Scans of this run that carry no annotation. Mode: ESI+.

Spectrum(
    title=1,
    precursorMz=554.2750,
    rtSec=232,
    mzs=[366.220, 365.221, 360.190, 338.228, 337.224, 263.140, 261.117, 252.137, 245.129, 244.128, 235.145, 233.131, 232.117, 231.116, 230.116, 218.136, 217.131, 213.087, 183.150, 155.081, 136.076, 116.069],
    intensities=[13.4, 21.2, 4.2, 10.9, 24.4, 11.4, 6.0, 11.5, 7.4, 4.3, 16.2, 5.6, 4.3, 22.9, 100.0, 5.7, 6.6, 13.5, 6.7, 9.3, 19.8, 10.7]
)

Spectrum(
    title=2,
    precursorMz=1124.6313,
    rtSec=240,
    mzs=[1124.636, 1122.611, 1007.591, 928.500, 927.508, 926.497, 880.537, 827.444, 783.467, 782.456, 781.464, 753.470, 653.400, 594.333, 585.329, 584.339, 583.325, 540.324, 472.241, 461.199, 454.223, 344.181],
    intensities=[100.0, 1.6, 1.9, 4.4, 13.0, 39.0, 2.7, 1.8, 4.5, 10.7, 22.3, 1.6, 3.5, 1.7, 4.6, 2.4, 5.1, 1.6, 11.2, 1.7, 1.7, 2.1]
)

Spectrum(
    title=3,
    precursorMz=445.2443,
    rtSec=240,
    mzs=[417.203, 408.186, 400.208, 399.203, 389.229, 383.227, 286.177, 263.134, 261.115, 245.127, 236.141, 235.144, 230.157, 229.154, 226.149, 218.138, 217.136, 183.150, 155.083, 137.077, 136.076, 127.087],
    intensities=[5.2, 6.8, 6.4, 29.6, 8.1, 26.3, 15.1, 11.5, 6.0, 27.9, 8.7, 38.7, 8.1, 100.0, 6.4, 6.4, 33.3, 10.4, 27.0, 11.5, 68.2, 7.4]
)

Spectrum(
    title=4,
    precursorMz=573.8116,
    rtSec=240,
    mzs=[566.295, 475.752, 475.242, 474.746, 455.261, 426.220, 365.218, 345.183, 344.181, 342.183, 326.171, 302.147, 245.125, 231.119, 230.112, 227.103, 200.148, 199.144, 199.107, 172.152, 171.149, 126.052],
    intensities=[10.5, 12.6, 39.6, 84.4, 14.0, 25.5, 10.0, 12.3, 100.0, 11.4, 12.0, 17.5, 11.7, 11.4, 54.1, 42.6, 12.9, 99.2, 18.4, 16.0, 77.2, 9.9]
)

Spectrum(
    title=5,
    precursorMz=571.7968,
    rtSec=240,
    mzs=[475.247, 474.743, 455.265, 426.221, 425.207, 366.162, 365.219, 345.188, 344.182, 342.180, 337.222, 326.169, 245.132, 245.112, 230.116, 229.153, 227.103, 199.144, 199.107, 172.153, 171.150, 118.087],
    intensities=[22.2, 67.1, 18.3, 8.6, 7.6, 7.6, 10.3, 8.9, 85.8, 12.7, 10.3, 14.4, 9.2, 9.6, 40.6, 15.9, 32.4, 70.0, 19.0, 8.7, 100.0, 11.9]
)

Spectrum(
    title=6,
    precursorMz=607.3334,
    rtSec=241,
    mzs=[526.249, 479.327, 478.297, 455.264, 386.176, 356.221, 337.220, 299.213, 230.113, 229.152, 215.142, 213.086, 212.098, 211.145, 200.144, 186.047, 183.148, 147.051, 136.078, 120.081, 118.079, 116.071],
    intensities=[7.6, 6.7, 6.8, 7.9, 8.8, 8.6, 18.0, 6.9, 100.0, 7.8, 14.1, 9.4, 11.0, 8.7, 9.6, 8.6, 8.8, 6.8, 8.7, 6.7, 6.8, 11.6]
)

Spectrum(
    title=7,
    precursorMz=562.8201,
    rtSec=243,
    mzs=[555.327, 486.273, 472.292, 456.268, 455.263, 427.273, 358.212, 345.185, 344.182, 342.183, 326.171, 292.165, 247.130, 245.114, 229.119, 228.107, 227.103, 199.144, 199.108, 172.153, 171.149, 118.086],
    intensities=[9.8, 11.5, 13.5, 10.4, 30.9, 9.8, 7.1, 19.1, 100.0, 26.6, 17.0, 10.3, 10.1, 31.0, 18.1, 7.7, 70.5, 41.4, 44.7, 7.5, 62.1, 17.4]
)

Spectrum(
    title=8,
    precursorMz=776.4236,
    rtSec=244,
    mzs=[727.430, 726.414, 725.416, 725.348, 707.423, 682.378, 626.345, 624.356, 594.333, 583.329, 527.282, 383.248, 383.225, 356.149, 246.118, 245.116, 244.129, 230.112, 229.164, 215.139, 203.105, 148.062],
    intensities=[6.1, 12.5, 25.1, 5.8, 9.5, 6.4, 12.5, 7.1, 7.3, 10.1, 7.9, 8.6, 6.1, 8.9, 29.7, 100.0, 12.1, 15.9, 5.8, 11.9, 6.5, 7.7]
)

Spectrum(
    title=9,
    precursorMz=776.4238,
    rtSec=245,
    mzs=[726.424, 725.417, 707.399, 626.347, 583.327, 331.159, 246.119, 245.113, 230.110],
    intensities=[10.0, 28.6, 4.9, 4.6, 5.0, 7.2, 12.2, 100.0, 8.5]
)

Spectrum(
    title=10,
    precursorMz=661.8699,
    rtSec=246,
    mzs=[584.324, 583.322, 497.313, 496.317, 398.254, 397.249, 246.118, 245.114, 230.112, 101.072],
    intensities=[6.2, 9.6, 4.0, 7.0, 4.5, 7.1, 13.0, 100.0, 12.2, 5.5]
)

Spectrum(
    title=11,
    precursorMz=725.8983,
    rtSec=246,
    mzs=[625.363, 624.365, 584.333, 583.331, 550.278, 525.309, 513.252, 508.283, 428.208, 395.253, 355.169, 287.144, 247.120, 246.115, 245.114, 244.125, 230.114, 229.158, 213.123, 212.108, 169.135, 136.078],
    intensities=[10.0, 23.0, 6.9, 11.3, 6.7, 6.3, 7.0, 5.2, 10.4, 9.2, 4.6, 5.1, 5.7, 14.8, 100.0, 5.7, 12.5, 7.8, 7.9, 6.2, 4.6, 5.7]
)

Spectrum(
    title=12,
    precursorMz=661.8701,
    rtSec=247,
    mzs=[583.324, 496.310, 298.175, 246.117, 245.113],
    intensities=[12.8, 9.3, 4.3, 13.0, 100.0]
)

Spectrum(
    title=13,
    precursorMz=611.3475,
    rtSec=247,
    mzs=[584.320, 583.327, 472.294, 455.258, 395.270, 367.284, 355.161, 344.178, 342.179, 326.173, 296.195, 246.119, 245.113, 229.155, 209.094, 201.122, 173.130],
    intensities=[4.5, 19.1, 4.3, 6.5, 5.0, 4.1, 4.1, 4.7, 8.4, 4.2, 6.6, 11.3, 100.0, 6.1, 4.3, 5.9, 5.9]
)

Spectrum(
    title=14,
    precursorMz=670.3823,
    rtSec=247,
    mzs=[622.025, 583.327, 496.321, 493.483, 474.274, 473.285, 404.210, 397.250, 356.152, 341.186, 298.218, 298.174, 246.121, 245.112, 242.154, 230.108, 229.157, 217.136, 199.148, 197.129, 171.112, 148.061],
    intensities=[5.1, 12.9, 19.2, 4.3, 15.2, 29.1, 5.2, 6.2, 5.1, 5.6, 4.7, 7.9, 14.0, 100.0, 4.6, 7.8, 11.0, 6.1, 4.5, 6.1, 4.4, 5.5]
)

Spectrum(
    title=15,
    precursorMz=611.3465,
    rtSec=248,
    mzs=[584.322, 583.320, 563.252, 555.324, 373.170, 344.186, 342.182, 326.203, 297.198, 296.193, 246.118, 245.114, 227.104, 217.135, 215.080, 201.127, 199.108, 197.128, 169.136, 120.080, 117.071, 84.043],
    intensities=[5.1, 16.1, 4.4, 5.6, 6.3, 6.7, 7.5, 4.2, 7.9, 9.7, 14.6, 100.0, 6.7, 4.3, 4.2, 10.5, 5.8, 6.4, 4.6, 4.8, 4.2, 6.0]
)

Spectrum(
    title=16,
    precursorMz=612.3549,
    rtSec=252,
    mzs=[584.320, 583.322, 555.334, 455.261, 345.182, 344.185, 342.178, 299.217, 298.215, 296.198, 247.130, 246.120, 245.114, 242.150, 229.117, 228.108, 227.103, 200.148, 199.144, 199.108, 197.124, 171.148],
    intensities=[9.2, 32.5, 9.4, 11.7, 13.1, 81.4, 11.5, 10.9, 24.1, 10.6, 9.6, 7.8, 22.7, 7.0, 8.8, 9.0, 61.2, 9.7, 100.0, 28.9, 6.9, 33.0]
)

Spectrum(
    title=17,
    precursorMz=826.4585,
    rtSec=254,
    mzs=[791.332, 726.417, 725.421, 708.399, 707.410, 626.353, 583.331, 527.261, 496.330, 472.242, 395.270, 345.187, 344.184, 331.165, 270.110, 245.115, 242.152, 230.111, 227.102, 213.121, 171.146, 147.077],
    intensities=[6.0, 30.3, 82.4, 15.0, 13.9, 10.4, 15.1, 6.4, 5.9, 12.7, 7.0, 29.4, 100.0, 12.7, 6.8, 13.2, 8.6, 17.9, 18.6, 8.2, 6.2, 5.8]
)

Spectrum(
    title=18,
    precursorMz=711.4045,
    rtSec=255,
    mzs=[584.327, 583.327, 497.310, 496.306, 472.248, 397.244, 345.185, 344.183, 326.172, 247.130, 230.118, 229.120, 227.104, 199.104, 197.131, 101.070],
    intensities=[5.0, 23.5, 6.3, 14.4, 6.4, 10.4, 19.1, 100.0, 6.2, 5.7, 4.3, 8.8, 27.3, 7.5, 4.1, 5.3]
)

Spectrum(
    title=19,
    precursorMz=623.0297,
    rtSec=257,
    mzs=[623.031, 558.017, 541.007, 540.006, 477.988, 475.994, 457.986, 455.987, 416.963, 415.971, 413.978, 395.964, 393.973, 353.957, 351.961, 331.957, 289.945, 125.992],
    intensities=[100.0, 28.0, 11.2, 94.6, 37.0, 20.9, 4.9, 19.4, 3.9, 13.8, 14.8, 4.3, 19.5, 4.8, 8.6, 7.8, 7.0, 3.8]
)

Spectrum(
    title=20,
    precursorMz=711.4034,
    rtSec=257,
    mzs=[583.321, 497.319, 496.317, 472.248, 397.243, 345.181, 344.180, 298.177, 273.155, 244.131, 230.156, 230.112, 227.106, 199.110],
    intensities=[11.4, 5.3, 12.6, 5.8, 7.5, 12.6, 100.0, 5.9, 4.3, 4.4, 6.1, 5.7, 24.5, 6.4]
)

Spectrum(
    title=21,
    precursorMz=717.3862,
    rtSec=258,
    mzs=[682.385, 608.344, 607.342, 584.324, 583.329, 510.281, 509.284, 508.276, 480.287, 455.265, 410.217, 409.207, 381.213, 356.153, 344.186, 310.142, 246.115, 245.113, 231.107, 169.131, 148.062],
    intensities=[5.5, 11.2, 20.9, 9.2, 24.5, 4.0, 7.1, 34.1, 12.5, 4.8, 5.0, 31.1, 10.2, 6.1, 15.0, 6.2, 12.9, 100.0, 4.2, 6.2, 4.6]
)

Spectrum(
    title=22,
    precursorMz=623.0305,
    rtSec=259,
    mzs=[623.032, 559.016, 558.018, 541.008, 540.007, 478.990, 477.989, 475.994, 457.982, 455.988, 415.975, 413.975, 395.966, 393.972, 353.956, 351.959, 333.950, 331.954, 329.959, 289.944, 287.947, 125.992],
    intensities=[94.3, 5.4, 31.8, 14.2, 100.0, 5.9, 43.7, 21.7, 8.7, 23.9, 14.7, 16.0, 6.6, 24.5, 7.1, 9.3, 4.4, 12.6, 5.9, 4.7, 6.2, 4.1]
)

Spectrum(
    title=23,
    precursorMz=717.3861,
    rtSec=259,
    mzs=[608.350, 607.348, 584.327, 583.323, 555.323, 509.281, 508.274, 480.272, 410.214, 409.204, 381.216, 310.137, 246.118, 245.112, 169.131],
    intensities=[7.1, 14.2, 10.6, 27.6, 5.0, 9.6, 26.4, 5.3, 7.6, 17.6, 6.6, 5.6, 7.4, 100.0, 5.6]
)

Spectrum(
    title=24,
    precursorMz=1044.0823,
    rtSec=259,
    mzs=[952.972, 927.536, 866.452, 828.434, 827.428, 583.322, 374.178, 373.167, 373.128, 246.118, 245.112, 175.126],
    intensities=[5.2, 5.1, 5.1, 13.3, 40.0, 11.6, 4.2, 12.2, 5.3, 16.8, 100.0, 4.9]
)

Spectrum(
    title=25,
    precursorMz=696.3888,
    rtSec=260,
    mzs=[583.321, 472.291, 455.263, 342.184, 314.183, 246.118, 245.113, 230.110, 229.143, 209.092, 200.140],
    intensities=[16.7, 4.9, 8.5, 4.3, 5.7, 11.9, 100.0, 5.1, 6.5, 9.4, 18.5]
)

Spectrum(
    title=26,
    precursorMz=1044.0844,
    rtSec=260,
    mzs=[829.431, 828.430, 827.431, 583.325, 373.173, 246.116, 245.114],
    intensities=[7.2, 19.4, 26.0, 5.8, 6.5, 10.1, 100.0]
)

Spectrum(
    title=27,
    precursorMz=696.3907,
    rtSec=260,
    mzs=[638.357, 584.336, 583.317, 486.266, 472.282, 455.261, 373.194, 342.186, 246.117, 245.114, 228.133, 209.090, 200.137, 148.059, 120.077],
    intensities=[4.3, 5.9, 10.3, 9.6, 4.2, 5.8, 4.5, 6.3, 9.0, 100.0, 7.3, 4.1, 33.5, 4.1, 4.0]
)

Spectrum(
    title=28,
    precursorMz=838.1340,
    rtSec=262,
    mzs=[782.449, 653.359, 644.005, 638.352, 636.345, 584.339, 583.325, 555.330, 373.172, 342.178, 331.160, 246.116, 245.113, 230.113, 197.130],
    intensities=[4.5, 27.0, 4.4, 4.6, 4.5, 6.9, 16.0, 5.0, 6.9, 4.8, 4.5, 14.3, 100.0, 6.0, 4.1]
)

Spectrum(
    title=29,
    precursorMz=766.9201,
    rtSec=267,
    mzs=[682.385, 609.354, 608.341, 607.345, 584.326, 583.320, 579.369, 510.287, 509.276, 509.231, 508.276, 480.285, 455.269, 410.205, 409.207, 381.215, 346.181, 345.184, 344.182, 227.102, 169.128, 120.081],
    intensities=[7.6, 5.9, 19.6, 51.8, 14.5, 48.0, 5.4, 10.3, 22.9, 4.7, 92.2, 14.4, 13.0, 9.8, 44.6, 26.4, 6.4, 21.2, 100.0, 30.2, 4.8, 5.2]
)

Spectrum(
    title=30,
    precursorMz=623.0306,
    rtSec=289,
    mzs=[623.032, 558.015, 541.008, 540.007, 478.986, 477.989, 475.991, 457.981, 455.988, 415.972, 413.979, 395.965, 393.970, 353.960, 351.959, 333.948, 331.953, 289.948],
    intensities=[95.8, 25.2, 12.1, 100.0, 4.7, 38.2, 16.6, 5.9, 14.1, 12.6, 12.9, 5.0, 19.4, 4.8, 6.4, 4.2, 11.4, 5.9]
)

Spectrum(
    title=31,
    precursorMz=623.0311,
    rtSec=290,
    mzs=[623.033, 559.016, 558.017, 541.009, 540.006, 478.986, 477.990, 475.994, 457.981, 455.986, 415.974, 413.978, 393.973, 351.961, 331.956, 291.939, 289.942, 269.935],
    intensities=[97.8, 5.7, 32.5, 10.5, 100.0, 5.5, 41.8, 20.1, 6.9, 19.8, 19.0, 15.7, 25.9, 8.6, 15.3, 4.5, 7.2, 4.9]
)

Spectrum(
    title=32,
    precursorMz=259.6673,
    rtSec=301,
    mzs=[254.206, 253.197, 225.044, 213.156, 185.134, 183.118, 181.097, 171.111, 165.055, 157.105, 147.052, 145.099, 136.075, 133.100, 131.083, 123.047, 121.101, 119.081, 119.052, 107.052, 105.070, 91.056],
    intensities=[7.9, 12.3, 13.2, 6.7, 17.5, 10.0, 8.5, 9.2, 11.5, 7.9, 7.3, 6.5, 100.0, 13.6, 9.5, 17.1, 9.1, 5.9, 14.4, 7.9, 7.0, 26.0]
)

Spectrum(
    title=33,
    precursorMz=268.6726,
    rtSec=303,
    mzs=[237.160, 225.163, 211.149, 201.164, 197.128, 195.117, 186.148, 185.137, 171.117, 155.088, 149.134, 147.120, 143.093, 136.075, 131.085, 128.061, 121.063, 119.051, 107.088, 105.066, 91.052, 81.066],
    intensities=[8.0, 13.7, 10.4, 8.0, 10.3, 12.4, 9.8, 15.6, 7.6, 9.6, 11.2, 9.0, 12.8, 100.0, 17.1, 8.8, 14.1, 31.4, 10.2, 7.5, 29.1, 7.6]
)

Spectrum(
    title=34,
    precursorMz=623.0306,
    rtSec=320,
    mzs=[623.033, 558.016, 541.011, 540.007, 478.983, 477.989, 475.997, 457.982, 455.988, 415.972, 413.978, 395.967, 393.971, 353.954, 351.964, 333.948, 331.954, 291.938, 289.943, 269.938],
    intensities=[98.4, 33.4, 9.0, 100.0, 4.2, 35.2, 25.7, 7.1, 19.1, 16.1, 13.3, 5.2, 17.6, 5.8, 6.2, 4.9, 10.1, 4.3, 4.2, 4.3]
)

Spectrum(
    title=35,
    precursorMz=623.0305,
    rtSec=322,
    mzs=[623.031, 558.016, 541.010, 540.004, 477.988, 475.993, 457.987, 455.988, 416.967, 415.971, 413.976, 393.969, 353.956, 351.959, 333.950, 331.957, 329.958, 289.942],
    intensities=[100.0, 27.6, 10.2, 96.1, 34.4, 18.7, 6.5, 19.0, 4.0, 15.0, 12.5, 19.5, 5.2, 7.8, 4.4, 10.0, 4.0, 5.5]
)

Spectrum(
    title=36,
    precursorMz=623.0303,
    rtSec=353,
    mzs=[623.033, 559.020, 558.020, 541.008, 540.007, 477.989, 475.993, 457.984, 455.987, 415.974, 413.978, 393.971, 373.966, 353.952, 351.957, 331.954, 329.960, 309.950, 290.929, 289.943],
    intensities=[96.5, 4.1, 34.6, 15.7, 100.0, 37.3, 20.9, 7.2, 15.3, 16.9, 15.1, 22.8, 4.4, 5.2, 7.4, 10.8, 5.7, 4.3, 4.6, 6.4]
)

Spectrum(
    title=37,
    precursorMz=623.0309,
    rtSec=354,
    mzs=[623.032, 558.016, 541.007, 540.006, 477.989, 475.993, 457.980, 455.988, 415.975, 413.978, 395.964, 393.971, 353.958, 351.961, 331.957, 291.935, 290.931, 289.947, 125.992],
    intensities=[100.0, 30.0, 13.0, 88.1, 39.0, 22.1, 5.4, 18.0, 15.9, 10.8, 4.0, 19.9, 4.5, 9.4, 11.1, 5.1, 3.6, 5.4, 3.6]
)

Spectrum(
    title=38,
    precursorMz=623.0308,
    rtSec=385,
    mzs=[623.031, 558.017, 541.010, 540.005, 494.009, 477.988, 475.996, 457.984, 456.990, 455.987, 415.971, 413.979, 393.970, 373.966, 351.961, 331.954, 289.944, 287.949, 269.937],
    intensities=[95.7, 32.2, 15.6, 100.0, 4.3, 43.1, 22.7, 5.6, 4.4, 19.2, 17.5, 14.4, 22.2, 4.7, 8.5, 10.4, 5.9, 4.5, 5.2]
)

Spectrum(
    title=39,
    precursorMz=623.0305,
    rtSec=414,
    mzs=[623.031, 558.018, 541.013, 540.006, 477.989, 475.993, 457.979, 455.986, 415.975, 413.975, 395.966, 393.972, 373.963, 353.957, 351.963, 331.954, 289.940],
    intensities=[89.0, 31.7, 8.0, 100.0, 37.0, 19.2, 6.2, 14.7, 12.5, 12.8, 4.7, 23.3, 6.2, 5.5, 6.3, 11.8, 7.6]
)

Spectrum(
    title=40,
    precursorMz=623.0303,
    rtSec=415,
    mzs=[623.032, 558.018, 541.011, 540.006, 478.991, 477.991, 475.991, 457.986, 455.990, 416.958, 415.971, 413.978, 393.971, 353.961, 351.961, 331.955, 290.928, 289.946, 287.949],
    intensities=[88.1, 32.3, 15.5, 100.0, 4.6, 39.1, 18.7, 10.7, 13.2, 4.7, 14.7, 12.8, 17.2, 5.2, 5.3, 11.4, 4.2, 6.3, 4.2]
)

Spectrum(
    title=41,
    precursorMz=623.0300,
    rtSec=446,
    mzs=[623.032, 558.016, 541.008, 540.005, 478.989, 477.988, 475.992, 457.986, 455.988, 415.972, 413.977, 393.972, 373.959, 351.963, 331.954, 291.940, 289.945, 269.935],
    intensities=[91.7, 30.9, 11.7, 100.0, 5.8, 41.0, 14.7, 8.1, 13.6, 12.2, 13.2, 16.3, 4.8, 5.3, 9.9, 5.2, 6.7, 4.6]
)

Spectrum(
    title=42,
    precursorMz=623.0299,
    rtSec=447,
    mzs=[623.031, 558.017, 541.008, 540.005, 478.986, 477.989, 475.996, 457.985, 455.986, 415.974, 413.977, 393.972, 353.953, 351.964, 331.955, 290.936, 289.940, 287.947, 269.937, 248.984],
    intensities=[91.9, 26.1, 15.5, 100.0, 6.2, 43.6, 21.9, 7.5, 14.6, 12.5, 15.8, 23.6, 4.1, 10.4, 13.7, 4.1, 5.8, 4.3, 4.9, 4.8]
)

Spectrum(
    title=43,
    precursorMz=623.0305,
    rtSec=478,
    mzs=[623.032, 559.014, 558.017, 541.013, 540.005, 478.989, 477.990, 475.995, 457.983, 455.990, 415.971, 413.978, 395.964, 393.972, 373.965, 351.959, 333.951, 331.955, 291.940, 290.931, 269.937, 125.991],
    intensities=[96.7, 4.7, 33.6, 9.1, 100.0, 5.1, 41.8, 19.1, 6.0, 18.7, 14.6, 13.6, 4.7, 21.7, 4.6, 6.8, 4.6, 10.2, 4.4, 4.4, 4.2, 5.6]
)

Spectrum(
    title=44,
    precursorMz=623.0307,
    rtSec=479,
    mzs=[623.034, 558.017, 542.008, 541.009, 540.007, 478.988, 477.987, 475.993, 457.985, 455.986, 415.971, 413.975, 393.970, 373.966, 353.955, 352.943, 351.957, 333.948, 331.954, 289.945],
    intensities=[82.2, 24.6, 5.3, 12.9, 100.0, 4.5, 39.0, 16.4, 4.4, 19.4, 20.7, 11.3, 19.7, 4.4, 4.7, 4.2, 6.2, 4.2, 10.5, 6.8]
)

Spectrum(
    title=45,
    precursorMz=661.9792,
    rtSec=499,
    mzs=[591.065, 532.779, 524.475, 523.475, 522.457, 521.457, 519.250, 450.267, 393.206, 365.063, 313.278, 289.932, 270.984, 260.951, 254.255, 239.245, 211.194, 176.060, 155.012, 137.133, 136.062, 128.955],
    intensities=[5.8, 6.3, 11.9, 36.2, 36.4, 100.0, 8.8, 7.5, 5.9, 5.7, 7.9, 5.8, 8.3, 8.5, 9.1, 10.1, 5.9, 8.9, 7.3, 6.4, 6.4, 5.6]
)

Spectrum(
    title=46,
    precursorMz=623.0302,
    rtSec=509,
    mzs=[623.032, 558.017, 541.006, 540.007, 478.981, 477.990, 475.994, 457.986, 455.989, 415.972, 413.977, 411.979, 393.970, 351.967, 333.946, 331.955, 309.948, 289.942],
    intensities=[100.0, 25.7, 10.1, 84.8, 4.9, 34.5, 23.8, 7.0, 15.8, 13.1, 11.2, 4.1, 21.2, 8.3, 4.0, 7.8, 3.6, 4.9]
)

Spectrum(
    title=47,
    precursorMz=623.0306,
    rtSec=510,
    mzs=[623.032, 559.016, 558.018, 541.012, 540.006, 478.975, 477.991, 475.989, 457.978, 456.989, 455.987, 415.976, 413.976, 393.969, 391.969, 353.961, 351.962, 331.956],
    intensities=[100.0, 3.8, 27.0, 14.6, 91.3, 3.9, 29.9, 16.4, 5.6, 4.0, 12.8, 10.7, 11.2, 20.0, 5.3, 5.7, 5.3, 9.4]
)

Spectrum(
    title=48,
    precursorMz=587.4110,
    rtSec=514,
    mzs=[587.413, 530.335],
    intensities=[100.0, 4.2]
)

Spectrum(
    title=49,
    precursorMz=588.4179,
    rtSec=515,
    mzs=[588.418, 558.014, 176.057, 146.023, 107.962],
    intensities=[100.0, 21.2, 19.1, 17.1, 18.8]
)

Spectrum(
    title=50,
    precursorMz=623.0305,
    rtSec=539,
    mzs=[623.032, 558.018, 541.013, 540.006, 477.988, 475.996, 457.987, 455.985, 416.957, 415.974, 413.975, 393.972, 353.954, 351.960, 331.951, 311.946, 291.937, 290.924, 289.941, 269.939, 245.936, 125.991],
    intensities=[100.0, 31.2, 16.3, 93.0, 44.1, 26.1, 10.9, 16.5, 4.6, 16.8, 12.3, 28.0, 7.5, 6.2, 10.5, 5.9, 6.3, 4.7, 4.7, 4.6, 4.6, 4.6]
)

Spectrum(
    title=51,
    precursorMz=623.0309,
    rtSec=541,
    mzs=[623.033, 558.016, 541.007, 540.005, 478.979, 477.989, 475.995, 457.987, 455.987, 415.973, 413.976, 393.970, 373.963, 353.956, 351.962, 349.967, 331.953, 289.947, 287.950, 269.931, 204.972, 125.992],
    intensities=[100.0, 27.8, 9.7, 93.8, 8.0, 47.5, 21.3, 7.8, 15.1, 17.0, 12.4, 16.9, 4.8, 5.0, 10.7, 4.7, 14.0, 5.3, 5.2, 4.2, 4.9, 7.1]
)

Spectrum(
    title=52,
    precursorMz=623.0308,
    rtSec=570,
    mzs=[623.031, 559.022, 558.016, 541.008, 540.008, 478.992, 477.990, 475.994, 457.984, 455.986, 415.972, 413.978, 395.966, 393.970, 391.974, 353.951, 351.961, 331.952, 329.962, 291.938, 289.942, 125.992],
    intensities=[92.8, 4.7, 32.2, 8.2, 100.0, 7.0, 35.8, 17.3, 7.6, 20.4, 16.4, 8.9, 5.1, 19.1, 5.3, 4.5, 6.9, 11.4, 4.1, 4.2, 6.7, 4.1]
)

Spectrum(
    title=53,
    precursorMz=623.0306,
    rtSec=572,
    mzs=[623.031, 558.013, 541.010, 540.006, 477.989, 475.993, 457.980, 455.986, 415.973, 413.977, 393.970, 351.959, 331.956, 329.959, 309.952, 291.936, 289.943, 125.990],
    intensities=[100.0, 29.8, 10.5, 98.9, 37.7, 18.4, 5.0, 17.5, 15.2, 15.6, 21.6, 6.7, 6.0, 4.2, 4.1, 4.4, 4.1, 4.6]
)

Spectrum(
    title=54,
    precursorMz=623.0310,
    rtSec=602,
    mzs=[623.032, 558.017, 541.011, 540.006, 478.984, 477.988, 475.993, 457.979, 455.989, 415.973, 413.977, 395.969, 393.971, 351.961, 333.947, 331.956, 329.958, 289.946],
    intensities=[100.0, 32.3, 13.3, 96.1, 4.2, 36.6, 22.7, 7.5, 19.5, 13.7, 13.6, 4.3, 16.6, 8.1, 5.1, 13.1, 5.4, 7.4]
)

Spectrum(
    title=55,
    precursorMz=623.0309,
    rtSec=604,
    mzs=[623.032, 559.020, 558.017, 541.012, 540.006, 478.985, 477.989, 475.993, 457.981, 455.988, 415.974, 413.977, 395.969, 393.970, 373.967, 352.946, 351.961, 333.953, 331.954, 329.960, 291.941, 289.941],
    intensities=[100.0, 3.9, 35.9, 12.2, 92.5, 5.7, 33.5, 20.0, 5.4, 19.0, 13.9, 11.7, 4.4, 22.9, 4.6, 3.9, 13.7, 4.2, 12.1, 4.9, 5.8, 5.5]
)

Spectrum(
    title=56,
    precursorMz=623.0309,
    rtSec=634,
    mzs=[623.032, 559.018, 558.016, 541.006, 540.005, 478.987, 477.990, 475.993, 457.989, 455.989, 415.974, 413.974, 393.971, 353.953, 351.960, 331.957],
    intensities=[100.0, 4.3, 29.2, 10.2, 92.0, 4.2, 32.2, 18.9, 4.9, 16.3, 12.6, 12.0, 16.9, 4.2, 5.8, 8.4]
)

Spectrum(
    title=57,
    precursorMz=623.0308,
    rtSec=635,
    mzs=[623.034, 558.016, 541.009, 540.005, 477.990, 475.993, 457.983, 455.987, 415.972, 413.977, 393.972, 351.959, 331.954, 291.940, 290.927, 289.944],
    intensities=[81.6, 32.9, 9.9, 100.0, 40.9, 17.6, 6.0, 14.2, 10.5, 12.7, 18.8, 7.9, 7.8, 4.0, 4.3, 8.0]
)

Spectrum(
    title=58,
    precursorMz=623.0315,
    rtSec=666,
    mzs=[623.031, 559.029, 558.017, 541.010, 540.008, 477.989, 475.991, 457.981, 455.985, 415.970, 413.978, 396.953, 395.965, 393.974, 373.970, 352.948, 351.958, 333.951, 331.954, 290.927, 289.945, 204.971],
    intensities=[100.0, 4.7, 33.2, 15.0, 94.9, 39.4, 20.2, 8.0, 21.2, 11.4, 15.0, 4.0, 4.7, 25.2, 4.6, 3.9, 12.9, 6.1, 10.5, 4.8, 6.3, 4.1]
)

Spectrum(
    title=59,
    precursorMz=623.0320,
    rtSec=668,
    mzs=[623.031, 559.026, 558.016, 541.006, 540.006, 478.993, 477.989, 475.994, 457.981, 455.986, 415.972, 413.978, 395.965, 393.972, 353.959, 351.956, 333.952, 331.954, 329.961, 269.938, 248.978],
    intensities=[100.0, 5.2, 21.8, 9.6, 95.9, 6.2, 36.3, 15.9, 6.6, 16.1, 12.3, 7.6, 6.7, 16.0, 5.8, 9.0, 4.8, 13.6, 3.9, 3.9, 5.6]
)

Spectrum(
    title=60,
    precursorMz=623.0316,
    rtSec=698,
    mzs=[623.035, 621.425, 558.016, 541.018, 540.009, 495.998, 478.981, 477.990, 475.992, 457.980, 455.990, 415.965, 413.985, 393.972, 351.958, 331.950, 329.962, 309.953, 292.949, 289.943, 222.988, 158.974],
    intensities=[93.6, 6.0, 45.9, 14.0, 100.0, 6.2, 18.4, 27.0, 11.9, 14.4, 20.9, 18.8, 10.5, 24.5, 13.9, 14.4, 6.4, 8.2, 7.2, 6.6, 5.9, 7.3]
)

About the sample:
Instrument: maXis
Run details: time: 12 h; setting: bioreactor; treatment: Tyrosocholic acid
Data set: Bile Acid Bioreactor Samples
MassIVE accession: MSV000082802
